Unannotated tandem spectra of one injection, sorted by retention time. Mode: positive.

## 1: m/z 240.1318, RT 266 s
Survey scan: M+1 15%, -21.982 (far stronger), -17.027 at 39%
<pre>
pic 98.978 / 100
pic 178.098 / 35
pic 45.036 / 21
pic 198.981 / 21
pic 222.119 / 21
pic 99.984 / 14
pic 132.088 / 14
pic 44.930 / 7
pic 54.980 / 7
pic 87.051 / 7
pic 89.035 / 7
pic 96.991 / 7
pic 116.984 / 7
pic 118.068 / 7
pic 120.061 / 7
pic 124.037 / 7
pic 127.062 / 7
pic 137.112 / 7
pic 138.964 / 7
pic 139.958 / 7
pic 140.131 / 7
pic 141.045 / 7
pic 160.085 / 7
pic 170.047 / 7
pic 180.975 / 7
pic 185.154 / 7
pic 194.114 / 7
pic 196.101 / 7
</pre>

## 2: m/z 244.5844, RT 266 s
<pre>
pic 102.971 / 100
pic 142.034 / 45
pic 67.984 / 25
pic 55.985 / 17
pic 56.968 / 17
pic 82.981 / 17
pic 96.048 / 17
pic 101.013 / 17
pic 158.029 / 17
pic 160.044 / 17
pic 170.033 / 17
pic 186.026 / 17
pic 190.028 / 17
pic 58.979 / 8
pic 61.007 / 8
pic 65.971 / 8
pic 80.053 / 8
pic 82.001 / 8
pic 98.982 / 8
pic 102.008 / 8
pic 103.135 / 8
pic 112.963 / 8
pic 118.952 / 8
pic 119.930 / 8
pic 145.918 / 8
pic 147.066 / 8
pic 153.027 / 8
pic 154.916 / 8
</pre>

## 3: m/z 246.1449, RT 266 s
<pre>
pic 85.032 / 100
pic 86.100 / 17
pic 141.103 / 17
pic 144.105 / 17
pic 56.965 / 11
pic 60.086 / 11
pic 67.985 / 11
pic 69.070 / 11
pic 80.048 / 11
pic 81.999 / 11
pic 98.026 / 11
pic 98.980 / 11
pic 102.974 / 11
pic 110.024 / 11
pic 113.003 / 11
pic 124.042 / 11
pic 198.975 / 11
pic 40.005 / 6
pic 40.962 / 6
pic 77.876 / 6
pic 87.060 / 6
pic 87.879 / 6
pic 113.114 / 6
pic 113.970 / 6
pic 115.011 / 6
pic 118.924 / 6
pic 126.008 / 6
pic 126.996 / 6
</pre>

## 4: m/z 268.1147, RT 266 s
<pre>
pic 136.062 / 100
pic 85.029 / 21
pic 98.982 / 14
pic 124.011 / 14
pic 250.990 / 14
pic 50.911 / 7
pic 59.051 / 7
pic 64.994 / 7
pic 73.018 / 7
pic 83.927 / 7
pic 97.993 / 7
pic 137.056 / 7
pic 153.015 / 7
pic 156.201 / 7
pic 157.974 / 7
pic 181.073 / 7
pic 185.001 / 7
pic 196.968 / 7
pic 205.192 / 7
pic 206.127 / 7
pic 222.128 / 7
pic 223.990 / 7
pic 227.020 / 7
pic 159.968 / 6
pic 160.968 / 6
pic 162.875 / 6
pic 164.098 / 6
pic 167.801 / 6
</pre>

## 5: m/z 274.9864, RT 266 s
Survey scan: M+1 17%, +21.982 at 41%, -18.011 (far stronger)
<pre>
pic 98.979 / 100
pic 214.956 / 28
pic 86.099 / 14
pic 102.970 / 14
pic 104.056 / 14
pic 155.024 / 14
pic 161.102 / 14
pic 256.970 / 14
pic 49.982 / 7
pic 55.056 / 7
pic 57.000 / 7
pic 69.963 / 7
pic 89.899 / 7
pic 101.008 / 7
pic 110.980 / 7
pic 120.979 / 7
pic 132.964 / 7
pic 136.057 / 7
pic 142.965 / 7
pic 157.026 / 7
pic 166.843 / 7
pic 169.096 / 7
pic 174.042 / 7
pic 178.083 / 7
pic 182.003 / 7
pic 188.019 / 7
pic 189.008 / 7
pic 191.953 / 7
</pre>

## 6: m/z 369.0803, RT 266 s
<pre>
pic 328.055 / 100
pic 214.960 / 100
pic 204.042 / 24
pic 98.976 / 14
pic 154.939 / 14
pic 160.048 / 10
pic 198.963 / 10
pic 270.977 / 10
pic 286.036 / 10
pic 286.980 / 10
pic 312.940 / 10
pic 346.063 / 10
pic 67.900 / 5
pic 70.088 / 5
pic 70.966 / 5
pic 81.873 / 5
pic 102.978 / 5
pic 112.912 / 5
pic 144.874 / 5
pic 145.001 / 5
pic 147.013 / 5
pic 169.088 / 5
pic 172.939 / 5
pic 174.029 / 5
pic 176.039 / 5
pic 196.950 / 5
pic 209.968 / 5
pic 213.977 / 5
</pre>

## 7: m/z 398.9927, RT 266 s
<pre>
pic 256.977 / 100
pic 286.028 / 31
pic 98.973 / 16
pic 214.960 / 16
pic 268.033 / 16
pic 328.047 / 16
pic 70.064 / 11
pic 72.080 / 11
pic 166.061 / 11
pic 227.082 / 11
pic 250.101 / 11
pic 270.044 / 11
pic 274.980 / 11
pic 341.090 / 11
pic 342.056 / 11
pic 65.984 / 5
pic 70.959 / 5
pic 86.091 / 5
pic 120.067 / 5
pic 132.085 / 5
pic 145.045 / 5
pic 169.094 / 5
pic 174.148 / 5
pic 180.983 / 5
pic 185.089 / 5
pic 204.042 / 5
pic 208.034 / 5
pic 211.029 / 5
</pre>

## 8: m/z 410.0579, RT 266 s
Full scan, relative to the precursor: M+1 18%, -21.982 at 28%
<pre>
pic 328.052 / 100
pic 214.958 / 19
pic 252.056 / 9
pic 346.065 / 7
pic 369.098 / 7
pic 410.062 / 7
pic 86.101 / 5
pic 399.134 / 5
pic 200.053 / 3
pic 238.004 / 3
pic 256.973 / 3
pic 348.018 / 3
</pre>

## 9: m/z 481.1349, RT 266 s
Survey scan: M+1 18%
<pre>
pic 328.047 / 100
pic 481.140 / 79
pic 256.973 / 53
pic 399.128 / 52
pic 323.143 / 22
pic 338.980 / 22
pic 195.036 / 15
pic 196.067 / 15
pic 346.068 / 15
pic 398.999 / 15
pic 71.071 / 7
pic 136.161 / 7
pic 151.147 / 7
pic 170.948 / 7
pic 198.967 / 7
pic 208.113 / 7
pic 214.962 / 7
pic 244.276 / 7
pic 252.076 / 7
pic 257.135 / 7
pic 282.071 / 7
pic 286.033 / 7
pic 308.913 / 7
pic 316.128 / 7
pic 341.134 / 7
pic 356.989 / 7
pic 359.040 / 7
pic 360.034 / 7
</pre>

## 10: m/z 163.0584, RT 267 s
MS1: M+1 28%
<pre>
pic 42.034 / 100
pic 45.038 / 100
pic 57.072 / 100
pic 84.087 / 100
pic 102.971 / 100
pic 47.977 / 50
pic 56.049 / 50
pic 59.064 / 50
pic 62.928 / 50
pic 72.014 / 50
pic 86.062 / 50
pic 98.136 / 50
pic 100.039 / 50
pic 132.986 / 50
pic 40.006 / 43
pic 41.015 / 43
pic 45.923 / 43
pic 48.908 / 43
pic 52.974 / 43
pic 54.933 / 43
pic 56.944 / 43
pic 59.948 / 43
pic 87.920 / 43
pic 99.123 / 43
pic 102.026 / 43
pic 109.071 / 43
pic 114.108 / 43
pic 117.858 / 43
</pre>

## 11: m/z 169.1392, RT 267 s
<pre>
pic 96.045 / 100
pic 57.071 / 50
pic 134.068 / 50
pic 41.013 / 25
pic 44.043 / 25
pic 54.037 / 25
pic 63.890 / 25
pic 70.032 / 25
pic 80.045 / 25
pic 95.093 / 25
pic 104.053 / 25
pic 110.036 / 25
pic 112.936 / 25
pic 121.092 / 25
pic 123.070 / 25
pic 124.078 / 25
pic 127.828 / 25
pic 128.045 / 25
pic 137.084 / 25
pic 151.076 / 25
pic 152.083 / 25
pic 46.901 / 21
pic 47.012 / 21
pic 48.046 / 21
pic 49.009 / 21
pic 50.015 / 21
pic 53.026 / 21
pic 118.006 / 21
</pre>

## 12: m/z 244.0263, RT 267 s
<pre>
pic 101.015 / 100
pic 82.999 / 80
pic 112.927 / 64
pic 99.981 / 48
pic 111.008 / 48
pic 112.053 / 48
pic 101.971 / 32
pic 124.026 / 32
pic 140.923 / 32
pic 198.107 / 32
pic 214.993 / 32
pic 48.922 / 16
pic 56.959 / 16
pic 58.071 / 16
pic 60.057 / 16
pic 72.080 / 16
pic 74.985 / 16
pic 81.070 / 16
pic 84.998 / 16
pic 96.929 / 16
pic 98.982 / 16
pic 114.098 / 16
pic 114.943 / 16
pic 115.087 / 16
pic 141.063 / 16
pic 142.036 / 16
pic 143.024 / 16
pic 163.952 / 16
</pre>

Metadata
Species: Homo sapiens
Instrument: ABI Sciex 6600 TripleTOF
Strain: MCF-7
Material: breast cancer cells
Genotype: YEATS7 knockdown
Sample: sample source: MCF-7 cell; chromatography: Reversed phase; ACQUITY UPLC BEH Amide (100 x 2.1mm,1.7um)
Title: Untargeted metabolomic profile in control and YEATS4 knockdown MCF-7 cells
